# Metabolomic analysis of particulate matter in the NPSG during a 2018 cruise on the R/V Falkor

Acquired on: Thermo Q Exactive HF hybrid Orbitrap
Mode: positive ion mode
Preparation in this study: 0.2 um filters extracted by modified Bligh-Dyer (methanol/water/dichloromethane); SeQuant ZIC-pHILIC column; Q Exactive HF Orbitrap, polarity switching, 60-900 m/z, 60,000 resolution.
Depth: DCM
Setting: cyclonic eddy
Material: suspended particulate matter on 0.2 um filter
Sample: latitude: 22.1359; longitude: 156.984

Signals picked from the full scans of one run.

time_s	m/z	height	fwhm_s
379	151.035	1.1e6	40
394	175.108	7.0e5	20
395	170.118	6.4e5	29
396	185.092	8.1e5	19
401	174.039	3.1e6	16
401	177.036	8.1e5	17
403	155.054	6.0e6	16
404	152.057	2.1e7	16
404	162.113	5.9e6	17
404	168.066	7.3e5	302
405	153.054	5.0e5	21
405	139.050	4.2e5	24
410	146.118	5.6e5	18
411	148.097	3.5e6	17
411	236.149	5.5e5	21
414	97.065	1.1e6	148
415	180.102	1.3e6	18
415	173.092	1.3e6	17
416	121.032	6.6e6	15
416	165.058	6.7e5	16
416	147.048	5.3e5	16
417	160.097	4.1e6	18
417	171.113	1.1e6	486
418	166.086	4.7e5	21
420	143.082	1.8e6	17
420	104.071	1.1e6	137
424	80.132	3.8e5	15
425	122.082	2.0e6	15
426	126.137	8.7e5	16
431	181.031	8.5e5	91
432	62.061	5.4e6	462
434	180.045	4.1e5	126
438	155.082	1.3e7	16
446	70.066	9.3e5	17
447	116.071	7.7e6	16
450	123.115	3.3e6	16
450	122.109	7.8e5	16
451	186.954	4.4e5	34
451	184.956	4.1e5	32
453	227.980	2.4e6	33
453	283.907	4.0e5	25
454	225.983	2.1e6	33
462	144.102	2.9e6	17
463	124.044	6.0e5	119
463	82.014	5.6e5	109
464	106.087	4.9e5	17
465	139.018	2.0e6	135
465	166.046	5.5e5	112
467	141.051	2.1e6	112
468	123.041	1.4e7	127
468	166.065	1.7e6	138
470	97.992	9.3e5	119
471	164.067	1.1e7	141
471	165.067	1.2e6	133
472	143.082	2.4e6	16
473	166.086	6.4e5	17
478	132.102	2.1e7	18
478	268.015	7.0e5	384
478	250.988	9.0e6	391
480	160.097	8.0e5	27
480	61.040	6.8e5	150
491	135.048	2.9e7	19
497	162.113	2.5e6	27
497	146.118	2.1e6	25
497	179.074	5.1e5	24
498	193.090	4.3e5	10
500	129.066	5.5e6	16
503	757.017	3.8e5	42
520	236.149	1.5e6	14
525	212.095	2.1e6	171
536	165.133	4.6e5	20
538	148.106	2.4e6	19
544	74.097	1.4e7	7
544	176.128	9.6e5	17
550	116.119	5.1e5	8
552	339.048	5.0e5	40
554	252.144	1.6e6	10
554	269.125	4.5e5	7
555	395.048	5.3e5	56
555	419.552	4.8e5	39
555	123.081	3.9e5	6
555	104.107	1.9e7	5
555	389.056	4.1e5	55
556	556.054	6.8e5	39
557	554.057	1.7e6	39
557	336.053	1.7e6	60
557	101.108	5.8e5	5
558	713.067	1.7e7	54
558	711.070	1.4e7	54
558	717.061	7.4e6	55
558	709.073	7.0e6	56
558	338.050	3.6e6	60
558	340.047	3.0e6	56
558	446.054	2.6e6	49
558	444.057	2.2e6	50
558	552.060	2.1e6	39
558	553.059	2.0e6	39
558	177.044	1.8e6	55
558	179.041	1.7e6	58
558	499.057	1.7e6	44
